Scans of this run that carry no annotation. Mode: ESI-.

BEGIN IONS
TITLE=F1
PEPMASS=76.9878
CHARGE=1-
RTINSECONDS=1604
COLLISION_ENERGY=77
57.9930 4
59.9849 100
76.9912 40
END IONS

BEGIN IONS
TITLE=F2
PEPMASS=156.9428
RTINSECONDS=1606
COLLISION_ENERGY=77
90.9712 100
END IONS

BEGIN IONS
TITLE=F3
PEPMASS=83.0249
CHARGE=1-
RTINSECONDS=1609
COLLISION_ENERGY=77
65.0141 13
65.9981 7
66.0094 4
66.9589 60
83.0248 100
END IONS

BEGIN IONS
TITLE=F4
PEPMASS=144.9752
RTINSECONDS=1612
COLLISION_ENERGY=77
56.9954 97
60.9928 26
99.9257 100
100.9258 14
100.9854 9
119.0242 3
END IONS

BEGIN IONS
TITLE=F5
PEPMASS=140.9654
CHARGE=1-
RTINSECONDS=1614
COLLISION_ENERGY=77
56.9953 5
74.9935 100
75.9943 15
78.9186 7
97.9312 4
END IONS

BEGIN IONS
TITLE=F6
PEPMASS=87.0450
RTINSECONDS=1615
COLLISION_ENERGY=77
85.9995 14
86.0246 43
87.0085 46
87.0450 100
END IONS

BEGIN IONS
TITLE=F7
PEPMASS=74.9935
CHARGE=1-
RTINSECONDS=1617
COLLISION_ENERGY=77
57.9930 11
59.9849 1
74.9935 100
END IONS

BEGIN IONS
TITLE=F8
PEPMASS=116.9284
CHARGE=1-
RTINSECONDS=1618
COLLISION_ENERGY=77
60.9927 18
72.9695 6
73.0292 5
99.9256 83
100.9258 10
116.9284 100
END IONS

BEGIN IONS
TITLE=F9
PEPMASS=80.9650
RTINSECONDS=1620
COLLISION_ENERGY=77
61.9878 2
63.9621 2
65.0142 3
80.9650 100
END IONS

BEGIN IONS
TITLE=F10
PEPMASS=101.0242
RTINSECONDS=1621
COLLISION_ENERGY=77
56.9954 100
60.9927 71
72.9928 7
END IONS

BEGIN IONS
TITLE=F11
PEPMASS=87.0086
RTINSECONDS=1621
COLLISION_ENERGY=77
85.9992 10
86.0246 43
87.0084 53
87.0200 9
87.0450 100
END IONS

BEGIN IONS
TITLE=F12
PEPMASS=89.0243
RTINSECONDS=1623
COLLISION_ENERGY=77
55.0726 9
59.0136 15
89.0243 100
END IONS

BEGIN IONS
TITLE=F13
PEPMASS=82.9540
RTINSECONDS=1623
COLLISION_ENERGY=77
65.0142 1
66.9589 16
82.9539 100
END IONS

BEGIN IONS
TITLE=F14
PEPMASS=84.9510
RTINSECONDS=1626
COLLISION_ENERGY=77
52.9609 1
57.9930 1
68.9559 17
84.9510 100
END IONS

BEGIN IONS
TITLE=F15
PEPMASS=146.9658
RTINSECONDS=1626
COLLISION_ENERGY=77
61.9880 100
END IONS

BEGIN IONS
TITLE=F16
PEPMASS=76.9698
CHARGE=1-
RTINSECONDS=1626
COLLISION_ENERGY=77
57.9930 3
59.9669 11
59.9849 58
76.9698 100
END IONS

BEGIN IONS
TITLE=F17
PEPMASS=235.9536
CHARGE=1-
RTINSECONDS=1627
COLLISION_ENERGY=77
61.9880 100
END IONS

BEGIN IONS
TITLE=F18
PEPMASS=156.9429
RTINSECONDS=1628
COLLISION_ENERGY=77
79.9572 4
90.9712 100
END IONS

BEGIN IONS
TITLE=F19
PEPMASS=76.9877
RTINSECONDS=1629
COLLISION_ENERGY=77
57.9930 5
59.9669 14
59.9849 100
END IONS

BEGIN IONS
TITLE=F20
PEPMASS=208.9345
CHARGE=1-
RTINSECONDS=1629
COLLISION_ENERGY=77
61.9880 100
79.9571 5
82.9541 3
92.0663 5
154.9474 6
END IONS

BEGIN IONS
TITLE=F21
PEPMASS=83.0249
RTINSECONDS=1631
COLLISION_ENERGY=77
65.0142 7
65.9982 5
66.9589 100
83.0248 39
END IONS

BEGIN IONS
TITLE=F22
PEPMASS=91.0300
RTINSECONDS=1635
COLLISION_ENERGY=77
50.0030 5
59.0134 10
59.9669 11
65.0142 100
72.9927 3
74.9905 34
75.9620 16
91.0300 53
END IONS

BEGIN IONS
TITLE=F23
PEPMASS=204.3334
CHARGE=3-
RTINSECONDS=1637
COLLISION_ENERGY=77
61.9881 5
79.9571 88
80.9649 10
81.9531 4
95.9520 6
96.9600 100
98.9555 5
108.0217 8
123.0084 3
125.0243 12
166.0539 4
END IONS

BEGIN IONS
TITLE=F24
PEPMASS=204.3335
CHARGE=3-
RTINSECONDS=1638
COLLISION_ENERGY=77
61.9879 4
79.9571 80
80.9649 9
81.9529 3
95.9521 5
96.9600 100
98.9557 4
108.0217 8
123.0085 4
125.0242 10
166.0541 4
END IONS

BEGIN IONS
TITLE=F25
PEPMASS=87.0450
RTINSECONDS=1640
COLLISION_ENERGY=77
64.9202 5
87.0450 100
END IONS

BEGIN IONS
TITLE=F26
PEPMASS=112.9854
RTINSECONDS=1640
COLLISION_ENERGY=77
68.9954 100
76.9697 4
79.9572 4
85.0293 4
94.9805 4
112.9854 4
END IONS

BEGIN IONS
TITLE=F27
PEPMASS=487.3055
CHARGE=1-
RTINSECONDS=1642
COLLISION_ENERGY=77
60.9927 100
92.0668 30
263.9495 33
304.1894 28
349.7951 31
359.0850 29
END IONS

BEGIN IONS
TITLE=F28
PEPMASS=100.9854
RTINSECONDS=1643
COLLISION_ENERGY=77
56.9954 100
58.0293 3
60.9927 66
61.9879 8
END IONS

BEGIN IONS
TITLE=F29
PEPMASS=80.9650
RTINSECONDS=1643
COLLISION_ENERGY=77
61.9703 3
61.9879 5
62.9816 2
63.9622 4
65.0141 6
65.9981 2
66.0094 5
80.9650 100
END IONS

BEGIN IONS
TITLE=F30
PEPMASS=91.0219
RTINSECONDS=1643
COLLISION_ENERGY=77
50.0031 4
59.0135 19
59.9669 41
64.0065 4
65.0142 65
72.9926 4
74.9905 100
75.9619 55
75.9901 6
91.0219 37
END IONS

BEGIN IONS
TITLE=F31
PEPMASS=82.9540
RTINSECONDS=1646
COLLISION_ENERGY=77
65.0141 1
65.9982 1
66.0094 1
66.9589 17
82.9539 100
END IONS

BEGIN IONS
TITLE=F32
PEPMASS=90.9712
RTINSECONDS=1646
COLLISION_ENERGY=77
59.0134 13
59.9669 39
65.0141 24
72.9927 4
74.9905 100
75.9619 52
75.9900 5
90.9712 37
END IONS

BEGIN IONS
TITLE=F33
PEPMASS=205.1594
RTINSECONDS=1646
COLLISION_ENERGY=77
79.9571 93
80.9649 7
81.9529 4
95.9523 6
96.9599 80
98.9556 4
108.0216 6
125.0243 8
166.0542 26
205.1595 100
END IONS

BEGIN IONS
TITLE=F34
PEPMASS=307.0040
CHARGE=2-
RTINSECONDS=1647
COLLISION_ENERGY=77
61.9881 4
78.9589 6
79.9571 100
80.9166 9
80.9648 4
81.9529 5
92.0672 4
95.9522 8
96.9600 62
108.0218 4
138.4578 3
145.0980 4
166.0534 5
219.5354 3
267.0247 8
411.0732 5
453.0861 5
END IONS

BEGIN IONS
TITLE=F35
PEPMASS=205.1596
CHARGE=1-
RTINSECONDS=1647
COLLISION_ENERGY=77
79.9571 100
80.9650 6
95.9521 5
96.9599 79
108.0217 6
125.0241 8
166.0540 27
205.1595 95
END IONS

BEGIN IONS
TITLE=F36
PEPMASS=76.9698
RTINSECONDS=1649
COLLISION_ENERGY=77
59.9669 9
59.9848 2
62.0503 1
76.9698 100
END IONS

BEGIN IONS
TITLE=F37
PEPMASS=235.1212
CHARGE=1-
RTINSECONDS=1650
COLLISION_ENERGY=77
134.0370 3
148.0530 8
149.0973 5
164.0843 4
177.0918 59
178.0962 9
190.0988 4
203.0710 3
205.1231 14
217.0865 5
217.1102 5
218.0948 14
220.0999 7
220.1465 100
221.1500 18
235.1208 41
END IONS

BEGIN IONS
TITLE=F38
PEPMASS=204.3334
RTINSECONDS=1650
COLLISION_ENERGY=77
56.9953 4
59.9847 6
79.9571 88
80.9649 8
81.9529 3
95.9521 7
96.9599 100
98.9557 6
108.0212 9
125.0243 6
166.0541 3
189.1286 4
END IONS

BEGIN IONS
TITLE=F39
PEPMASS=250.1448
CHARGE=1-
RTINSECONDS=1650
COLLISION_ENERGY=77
61.9878 2
68.0430 2
79.9571 39
80.9644 2
85.0295 3
93.0341 3
125.1388 2
166.0542 60
167.0571 4
205.1601 2
214.9262 18
232.9367 4
250.1447 100
END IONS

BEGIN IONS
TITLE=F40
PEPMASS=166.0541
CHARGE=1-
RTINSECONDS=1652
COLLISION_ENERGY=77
79.9571 100
80.9650 4
166.0541 43
END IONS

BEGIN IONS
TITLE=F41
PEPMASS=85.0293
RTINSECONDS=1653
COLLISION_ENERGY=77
68.9559 100
82.8755 10
85.0296 50
END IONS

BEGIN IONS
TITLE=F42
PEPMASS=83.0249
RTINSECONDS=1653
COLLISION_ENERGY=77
65.9980 3
66.0093 3
66.9589 100
83.0249 39
END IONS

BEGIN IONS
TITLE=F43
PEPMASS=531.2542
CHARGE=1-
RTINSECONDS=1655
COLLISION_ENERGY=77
78.9187 100
END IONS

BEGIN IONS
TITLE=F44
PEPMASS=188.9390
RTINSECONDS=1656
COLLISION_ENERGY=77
56.9954 78
59.9849 100
79.9571 13
98.0805 3
99.9256 4
188.9389 32
END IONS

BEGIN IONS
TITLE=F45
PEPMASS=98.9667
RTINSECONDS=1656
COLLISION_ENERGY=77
52.9073 30
57.0343 34
58.0294 77
60.0086 100
60.9928 80
80.9631 46
81.9529 66
88.9977 35
98.9644 44
END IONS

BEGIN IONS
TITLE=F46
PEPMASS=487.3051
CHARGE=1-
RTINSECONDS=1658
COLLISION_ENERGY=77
60.9927 100
92.0665 53
132.0533 45
300.9839 46
END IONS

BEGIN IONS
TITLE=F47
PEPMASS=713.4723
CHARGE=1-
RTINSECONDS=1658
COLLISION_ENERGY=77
55.7273 79
61.6236 70
62.5238 79
92.5116 76
94.0555 75
117.7013 80
119.6722 77
126.2088 81
163.4398 82
194.5969 93
259.3473 94
464.8944 100
654.3108 97
END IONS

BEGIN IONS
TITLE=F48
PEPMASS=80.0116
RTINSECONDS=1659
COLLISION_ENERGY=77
60.9928 56
61.9880 100
63.9620 92
65.0142 49
END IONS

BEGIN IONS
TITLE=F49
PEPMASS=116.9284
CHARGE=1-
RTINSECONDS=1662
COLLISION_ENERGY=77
60.9927 6
99.9257 81
100.9257 11
116.9283 100
END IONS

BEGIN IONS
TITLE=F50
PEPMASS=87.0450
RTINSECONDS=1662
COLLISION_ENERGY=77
53.6945 7
53.8082 6
62.8747 6
87.0450 100
END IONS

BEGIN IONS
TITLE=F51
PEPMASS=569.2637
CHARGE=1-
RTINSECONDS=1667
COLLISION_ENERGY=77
99.9257 49
100.9258 4
116.9284 100
117.9285 11
END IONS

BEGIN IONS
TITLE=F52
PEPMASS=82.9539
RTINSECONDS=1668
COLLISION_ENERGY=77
66.0093 1
66.9589 17
82.9539 100
END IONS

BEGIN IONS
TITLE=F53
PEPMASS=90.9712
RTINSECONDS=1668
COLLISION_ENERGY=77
59.0134 13
59.9669 42
60.0441 3
65.0142 23
72.9928 4
74.9905 100
75.9619 51
75.9900 5
90.9712 77
END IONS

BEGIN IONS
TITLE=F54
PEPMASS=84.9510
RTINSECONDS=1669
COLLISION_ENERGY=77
68.9559 16
82.8877 1
84.9510 100
END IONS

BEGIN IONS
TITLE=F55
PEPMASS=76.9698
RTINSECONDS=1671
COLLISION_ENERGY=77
54.3699 1
59.9669 9
59.9848 2
64.1296 1
76.9698 100
END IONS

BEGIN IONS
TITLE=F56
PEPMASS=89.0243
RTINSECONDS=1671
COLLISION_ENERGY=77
60.9926 10
63.1133 9
89.0243 100
END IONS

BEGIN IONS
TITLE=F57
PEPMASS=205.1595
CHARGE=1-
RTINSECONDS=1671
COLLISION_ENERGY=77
56.9954 16
59.9849 23
78.9188 2
79.9572 50
92.0668 3
96.9601 16
101.8572 2
108.0215 2
120.9727 2
126.1201 2
166.0541 41
177.0798 2
189.1277 2
205.1595 100
END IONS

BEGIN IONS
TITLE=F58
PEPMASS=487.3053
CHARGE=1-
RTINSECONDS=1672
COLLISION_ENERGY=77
60.9927 100
63.9279 46
100.9275 51
276.9390 51
305.2301 57
428.4308 56
END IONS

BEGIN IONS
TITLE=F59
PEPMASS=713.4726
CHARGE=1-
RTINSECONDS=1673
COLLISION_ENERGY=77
61.0888 16
71.8835 17
92.0640 100
104.8548 16
204.0934 18
208.2440 19
249.9560 17
451.3297 18
522.9183 23
633.8474 20
END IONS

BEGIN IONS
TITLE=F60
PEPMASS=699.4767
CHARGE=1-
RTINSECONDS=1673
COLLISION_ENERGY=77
53.0667 28
54.0269 27
75.9972 28
81.0344 46
83.0499 75
247.1425 68
250.2659 41
362.9392 35
389.2529 91
425.2878 34
473.3090 100
508.1651 34
END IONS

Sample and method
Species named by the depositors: Mus musculus
Instrument: Thermo Q Exactive Orbitrap
Sample: material: Feces; chromatography: HILIC; Merck SeQuant ZIC-pHILIC (150 x 2.1mm,5um)
Study: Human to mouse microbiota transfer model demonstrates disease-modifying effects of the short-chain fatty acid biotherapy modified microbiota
